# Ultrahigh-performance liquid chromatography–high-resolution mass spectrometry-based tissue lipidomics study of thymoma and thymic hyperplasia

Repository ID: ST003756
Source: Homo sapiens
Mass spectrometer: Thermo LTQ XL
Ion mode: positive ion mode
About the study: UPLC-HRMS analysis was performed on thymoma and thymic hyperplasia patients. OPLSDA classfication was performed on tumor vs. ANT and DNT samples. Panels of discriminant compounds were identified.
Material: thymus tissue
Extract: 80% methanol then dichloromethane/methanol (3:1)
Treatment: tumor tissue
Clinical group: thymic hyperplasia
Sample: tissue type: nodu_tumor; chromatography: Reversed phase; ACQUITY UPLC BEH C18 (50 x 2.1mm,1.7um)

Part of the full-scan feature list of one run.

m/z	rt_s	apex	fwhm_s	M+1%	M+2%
296.259	1005	8.5e3	16	-	-
338.332	1006	3.0e4	7	-	-
874.566	1006	3.0e4	4	138	-
218.950	1006	2.6e4	10	-	-
827.710	1006	2.6e4	17	-	-
905.825	1006	2.3e4	11	-	-
944.827	1006	2.1e4	8	53	-
273.494	1006	2.1e4	7	-	-
1045.851	1006	1.7e4	15	-	-
926.791	1006	1.5e4	9	-	-
575.471	1006	1.4e4	5	-	-
221.916	1006	1.3e4	6	-	-
839.748	1006	1.3e4	5	-	-
339.336	1006	1.3e4	9	-	-
200.007	1006	1.0e4	12	-	-
222.038	1006	7.4e3	6	-	-
218.700	1007	5.4e4	8	21	-
200.013	1007	4.3e4	9	-	-
200.015	1007	3.9e4	29	-	-
225.203	1007	3.2e4	9	-	-
902.780	1007	3.0e4	9	-	-
875.916	1007	2.9e4	8	-	-
429.443	1007	2.6e4	13	-	-
966.241	1007	2.1e4	13	-	-
942.823	1007	1.9e4	7	78	-
618.395	1007	1.9e4	21	-	-
212.196	1007	1.8e4	10	-	-
225.454	1007	1.7e4	11	-	-
315.510	1007	1.5e4	12	-	-
884.776	1007	1.4e4	7	-	-
198.065	1007	1.4e4	8	-	-
218.825	1007	1.3e4	5	-	-
601.484	1007	1.3e4	13	-	-
212.446	1007	1.3e4	10	-	-
429.367	1007	1.2e4	31	-	-
1071.871	1007	1.2e4	4	-	-
283.548	1007	1.1e4	12	-	-
426.321	1007	8.9e3	20	-	-
190.865	1007	8.5e3	4	-	-
453.386	1007	8.4e3	8	-	-
360.362	1007	6.9e3	9	-	-
869.700	1008	5.1e4	18	59	-
384.339	1008	2.9e4	9	-	-
848.830	1008	2.2e4	9	-	-
800.050	1008	2.2e4	13	-	-
848.714	1008	2.0e4	8	-	-
384.330	1008	1.6e4	6	-	-
874.540	1008	1.5e4	6	128	-
875.040	1008	1.5e4	6	-	-
875.159	1008	1.4e4	5	138	-
857.761	1008	1.3e4	10	-	-
920.856	1008	1.1e4	10	-	-
198.228	1008	1.1e4	12	-	-
283.839	1008	9.3e3	30	-	-
283.450	1008	9.2e3	7	-	-
930.837	1009	5.0e4	13	-	-
874.879	1009	4.9e4	12	64	-
874.654	1009	4.3e4	5	46	-
874.598	1009	3.0e4	4	125	-
918.809	1009	2.7e4	16	60	-
916.804	1009	2.3e4	9	75	-
942.843	1009	1.1e4	18	-	-
103.093	1009	1.1e4	8	-	-
912.801	1009	1.1e4	12	-	-
172.133	1009	9.4e3	15	-	-
338.329	1010	2.8e4	9	-	-
848.815	1010	2.8e4	9	-	-
923.736	1010	2.6e4	15	-	-
100.425	1010	1.1e4	9	-	-
849.060	1010	9.2e3	9	-	-
251.143	1010	9.1e3	11	-	-
102.981	1011	2.6e4	11	-	-
900.700	1011	1.9e4	11	-	-
718.538	1011	1.3e4	14	-	-
828.713	1012	2.4e4	13	-	-
955.850	1012	1.6e4	6	65	-
874.665	1012	1.4e4	7	-	-
874.587	1012	1.2e4	4	-	-
166.086	1012	5.8e3	8	-	-
900.849	1013	5.6e4	9	-	-
198.148	1013	3.9e4	7	-	-
384.335	1013	2.6e4	25	-	-
125.986	1013	9.0e3	5	-	-
172.152	1013	5.3e3	6	-	-
914.814	1014	5.0e4	9	68	-
901.768	1014	3.5e4	4	-	-
947.745	1014	1.7e4	5	38	-
432.237	1014	1.1e4	33	-	-
919.712	1014	1.1e4	11	-	-
330.264	1014	7.6e3	8	-	-
332.331	1014	7.3e3	8	-	-
931.770	1015	1.4e4	9	-	-
893.754	1015	1.2e4	8	60	-
978.845	1015	9.8e3	7	-	-
1046.790	1015	7.8e3	6	-	-
455.420	1015	7.4e3	8	-	-
900.853	1016	2.4e4	5	-	-
867.742	1016	1.0e4	12	-	-
158.081	1016	7.0e3	6	-	-
841.725	1017	9.4e3	5	-	-
